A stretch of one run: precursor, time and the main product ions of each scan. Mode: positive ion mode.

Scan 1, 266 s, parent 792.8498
70.0595 7
86.0924 8
183.1496 4
187.1028 7
216.0966 14
217.0856 6
227.0654 5
229.1162 7
229.1545 100
230.1576 11
245.0741 12
263.1398 5
312.1554 7
340.1502 12
341.1539 6
342.0971 5
360.1044 15
373.1351 6
391.1654 4
409.1708 7
443.1456 6
455.1776 30
456.1857 6
460.1680 13
559.2361 6
584.2194 8
699.2487 8
700.2571 6

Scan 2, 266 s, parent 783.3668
70.0592 10
101.0660 15
183.1469 59
184.1525 5
188.0668 6
205.1002 11
209.0845 5
211.1433 28
212.1474 9
213.0880 6
241.0791 10
258.1066 8
318.1805 13
322.1749 5
341.1485 7
369.1414 100
370.1431 20
371.1457 5
415.2346 53
416.2355 8
417.2509 5
422.1825 6
438.1953 6
449.1856 5
466.1931 32
467.1941 6
525.2819 6
551.2762 6

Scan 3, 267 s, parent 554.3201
70.0620 10
86.0906 8
120.0791 6
201.1201 5
229.1531 100
230.1564 12
265.1021 5
295.1461 6
309.1324 7

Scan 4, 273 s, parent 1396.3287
126.0528 3
138.0535 12
168.0620 20
186.0738 22
197.0429 6
204.0855 74
205.0874 6
274.0920 100
275.0942 12
292.1036 95
292.1519 3
293.1085 16
350.1481 6
366.1429 65
367.1391 13
407.1635 5
454.1601 9
512.2015 7
513.1963 4
657.2368 33
658.2399 8
803.2940 18
804.2980 6
1364.2271 5
1364.7567 6
1365.2188 4

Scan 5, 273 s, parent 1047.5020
103.0340 5
126.0512 13
138.0517 39
144.0607 9
166.0468 6
167.0336 9
168.0634 26
186.0741 18
196.0626 5
197.0414 21
201.0852 5
204.0859 60
205.0889 7
214.0714 9
215.0571 7
232.0792 8
234.1061 10
244.1310 12
256.0822 7
274.0942 100
275.0974 10
276.0934 5
292.1026 26
366.1403 22
389.1807 7
430.2323 7
657.2479 6
715.3549 15

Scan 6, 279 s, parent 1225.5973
126.0511 17
138.0521 8
139.0535 4
144.0640 7
167.0307 9
186.0741 26
196.0573 4
197.0416 10
204.0853 59
205.0903 3
214.0655 6
215.0553 5
226.1167 6
234.1104 18
238.0673 4
256.0820 7
274.0920 100
275.0977 9
292.1028 59
366.1426 4
430.2279 8
495.1839 19
657.2334 11
699.8758 4
715.3588 6
716.3511 5
918.4348 4
1016.5294 6

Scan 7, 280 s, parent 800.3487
70.0595 8
84.0400 4
86.0915 22
120.0793 6
183.1135 5
183.1485 5
203.1007 9
227.0671 8
229.1541 100
230.1539 11
231.0983 5
245.0757 13
273.1082 5
312.1519 6
313.1626 5
340.1559 7
342.0904 7
360.1055 16
360.1396 5
388.1352 6
409.1702 13
427.1781 5
455.1801 22
456.1745 5
475.1730 10
574.2263 5
584.2325 6
699.2497 13

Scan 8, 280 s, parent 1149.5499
70.0610 9
115.0822 8
198.1188 12
211.1442 6
226.1174 66
227.1107 13
244.1288 12
324.1550 12
341.1819 100
342.1889 13
355.1624 20
389.1807 7
504.2464 12
551.2828 7
565.2889 6
599.3193 9
618.2970 7
714.3813 11
715.3851 6
761.4161 7
1033.4359 9
1033.4880 6
1068.5425 8

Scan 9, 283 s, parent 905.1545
70.0597 18
72.0767 20
84.0762 14
86.0912 41
129.1002 20
130.0459 22
147.0753 34
169.0940 17
173.0901 15
197.1255 13
201.0839 22
217.0816 29
234.1084 100
235.1068 13
238.1179 25
256.1277 26
315.1805 17
369.2172 20
428.2536 13
430.2328 38
452.2247 15
468.2451 17
558.3038 13
665.3667 17
692.8688 13
701.3499 29
832.4013 13
903.4427 20

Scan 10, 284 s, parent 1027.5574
86.0924 6
129.0992 5
234.1187 5
237.1356 10
384.2000 6
397.2465 4
586.2960 9
825.4586 4
1027.5546 100

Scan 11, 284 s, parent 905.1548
70.0599 13
86.0919 33
129.0995 16
130.0471 22
147.0742 44
159.0890 25
169.0955 16
173.0906 13
201.0853 20
217.0810 22
234.1087 100
238.1179 21
256.1290 34
284.1597 13
298.1552 13
315.1820 20
351.2026 14
357.1412 15
369.2154 22
430.2319 33
468.2457 13
555.2915 17
558.3024 13
665.3685 14
683.3856 19
701.3481 35
829.4412 18
903.4432 21

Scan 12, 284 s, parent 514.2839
70.0597 29
86.0913 86
112.0846 18
113.0668 16
120.0777 14
173.1276 56
185.1011 42
194.1245 11
195.1161 11
197.1272 45
203.1016 50
212.1375 13
217.1318 10
225.1218 33
237.1350 79
238.1364 13
254.1606 100
255.1613 20
259.1576 19
302.1651 11
312.1560 17
350.1653 11
356.2112 19
373.2323 17
384.2035 17
401.2305 15
489.2385 10
506.2767 13

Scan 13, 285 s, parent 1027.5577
86.0911 2
173.1361 2
234.1086 2
237.1369 5
315.1766 2
350.1712 1
351.1766 2
356.2053 3
384.2053 5
385.1940 1
389.1815 1
537.2576 2
586.2949 3
587.3071 1
650.4037 2
678.4008 2
797.4727 1
825.4640 2
940.5037 1
941.5132 1
1009.5557 2
1027.5564 100

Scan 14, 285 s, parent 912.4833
70.0596 18
72.0752 19
86.0916 27
129.0990 19
130.0461 16
147.0741 38
159.0891 29
169.0938 24
173.0912 18
201.0855 27
216.0949 17
217.0813 22
234.1083 100
238.1196 16
256.1297 27
270.1458 15
284.1606 20
315.1844 21
357.1395 15
369.2133 15
430.2309 29
431.2329 16
558.3036 16
665.3708 14
683.3867 19
699.3759 15
715.3644 26
903.4478 14

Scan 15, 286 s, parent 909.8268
70.0601 14
72.0757 13
86.0917 33
129.0989 20
130.0470 20
141.1005 14
147.0740 45
159.0890 20
169.0959 16
173.0900 19
197.1276 13
201.0860 27
217.0806 28
234.1076 100
238.1185 18
256.1293 25
284.1611 16
315.1818 19
341.2210 13
351.2036 18
357.1423 14
369.2155 21
430.2317 32
527.3040 13
555.2928 14
683.3878 16
715.3642 23
903.4419 19

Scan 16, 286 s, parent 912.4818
70.0592 13
86.0919 24
129.0989 15
130.0460 22
147.0742 35
159.0912 20
169.0944 15
169.1314 11
173.0905 15
197.1283 12
201.0861 23
217.0823 22
234.1081 100
238.1203 21
256.1301 24
298.1547 15
315.1812 15
351.2048 12
369.2146 18
430.2306 39
482.2614 13
527.3089 15
555.2928 13
665.3710 13
683.3911 12
715.3629 29
843.4631 14
903.4462 15

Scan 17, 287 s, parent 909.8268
72.0758 12
86.0918 49
129.0995 19
130.0468 26
141.0988 14
147.0749 47
159.0892 38
169.0967 17
169.1320 13
173.0901 13
197.1257 12
201.0871 25
217.0817 21
234.1081 100
238.1171 24
256.1297 27
284.1573 13
298.1573 14
315.1800 16
351.2032 20
357.1400 16
369.2137 23
430.2305 41
482.2624 14
589.2834 15
683.3898 14
715.3602 27
903.4425 22

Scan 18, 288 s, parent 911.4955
70.0600 9
84.0762 11
86.0914 34
129.0992 14
130.0472 15
147.0742 32
159.0886 12
173.0876 9
199.0684 13
217.0825 31
234.1088 100
238.1207 17
256.1288 27
284.1569 9
298.1556 9
315.1813 14
357.1411 11
370.2169 9
430.2322 27
452.2382 10
482.2618 12
665.3712 10
665.8693 13
715.3634 19
832.4014 13
843.4593 10
903.4374 13
904.4466 9

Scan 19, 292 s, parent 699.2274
86.0915 6
215.1385 100
216.1412 14
259.1082 11
288.1315 8
316.1303 24
317.1315 5
345.1520 5
373.1510 18
458.2396 6

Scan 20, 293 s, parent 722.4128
72.0756 10
86.0933 10
115.0479 8
129.0974 37
159.0787 7
171.0754 9
172.0700 10
186.1218 26
196.1034 9
228.0990 8
228.1361 13
255.1129 9
285.1879 13
313.2211 17
341.2178 13
370.2418 8
398.2396 8
405.2535 7
480.2200 16
481.2209 7
517.3271 8
526.2232 7
526.3258 13
622.2897 8
623.2820 100
624.2821 31

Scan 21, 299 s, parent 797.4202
70.0598 11
86.0915 27
116.0669 9
169.1313 100
170.1345 11
197.1280 53
198.1295 10
259.1075 11
288.1360 7
312.1934 27
313.1940 5
316.1281 37
317.1313 6
328.1266 4
345.1599 10
373.1513 71
374.1560 17
458.2402 35
459.2423 12
486.2377 36
487.2396 9
583.2893 11
584.2933 5
683.3699 3

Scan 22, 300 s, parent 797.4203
70.0603 12
86.0920 23
116.0663 14
169.1320 100
170.1369 9
197.1271 64
198.1301 8
200.1381 4
215.1390 6
259.1071 13
288.1340 9
312.1923 29
316.1291 41
317.1321 6
328.1295 4
345.1568 16
373.1514 70
374.1572 14
458.2414 44
459.2451 12
486.2357 36
487.2410 10
583.2840 9

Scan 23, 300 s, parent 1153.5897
169.1320 13
262.1039 7
326.1722 8
373.1506 7
407.2670 5
458.2395 9
472.2416 100
473.2456 27
474.2466 4
486.2358 23
583.2905 5
654.3606 4
668.3637 26
669.3622 7
682.3566 8
683.3585 5

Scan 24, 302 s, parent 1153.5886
169.1334 11
183.1508 5
211.1428 4
262.1064 8
279.1327 3
326.1680 3
373.1544 8
458.2430 11
459.2495 3
472.2418 100
473.2446 24
474.2457 4
486.2367 16
487.2403 4
583.2938 4
654.3593 3
668.3597 25
669.3654 8
682.3582 7
683.3618 4

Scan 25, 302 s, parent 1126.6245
212.1338 1
237.1311 2
244.1307 1
302.1710 2
384.2061 2
678.3892 2
686.3642 1
702.3917 1
797.4644 1
1027.5682 1
1126.6240 100

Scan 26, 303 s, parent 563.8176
70.0601 29
86.0915 95
113.0670 18
118.0833 11
120.0781 17
173.1257 33
185.1007 33
195.1110 17
197.1279 49
205.1173 13
212.1391 15
225.1217 28
237.1338 55
254.1606 100
255.1643 13
259.1565 17
284.1627 11
294.1432 14
302.1715 39
312.1562 28
313.1608 12
356.2078 13
373.2354 33
379.2361 14
384.2012 24
401.2332 25
449.2409 21
557.3218 15

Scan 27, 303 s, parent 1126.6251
212.1389 1
237.1327 1
302.1689 1
303.1748 1
356.2144 1
384.2049 2
449.2425 1
678.3922 1
685.3571 2
702.3964 1
797.4728 1
1027.5587 1
1028.5531 1
1126.6250 100

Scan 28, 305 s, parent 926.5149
211.1432 11
244.0887 5
324.2292 5
339.1670 5
357.1784 5
439.2579 7
567.3077 4
568.3138 3
570.3504 13
571.3535 5
677.9761 5
789.9881 8
922.0096 100
923.0135 44
924.0114 12
926.5203 3

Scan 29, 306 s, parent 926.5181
86.0931 5
183.1488 6
211.1423 13
244.0925 11
324.2300 6
325.2319 5
357.1768 6
436.2284 4
439.2574 11
440.2606 4
549.3127 3
567.3123 4
570.3495 19
571.3504 5
677.9648 4
680.4008 3
789.9903 9
790.9962 4
921.8867 3
922.0097 100
923.0117 55
924.0181 11

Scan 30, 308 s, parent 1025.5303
70.0604 4
86.0919 10
169.1319 54
170.1343 6
183.1471 13
197.1266 7
211.1434 20
247.1287 6
316.1285 12
317.1309 3
344.1821 100
345.1850 19
346.1882 3
373.1526 44
374.1559 10
407.2686 5
458.2407 42
459.2431 10
486.2366 60
487.2386 14
540.3043 23
541.3048 7
583.2888 12
584.2891 3
654.3616 6
682.3583 9
683.3596 4

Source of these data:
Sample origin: Homo sapiens
Acquired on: maXis
Material: sputum
Clinical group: cystic fibrosis
Method: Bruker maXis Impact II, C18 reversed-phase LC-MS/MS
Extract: ethyl acetate and methanol
Dataset: Longitudinal CF Sputum Samples
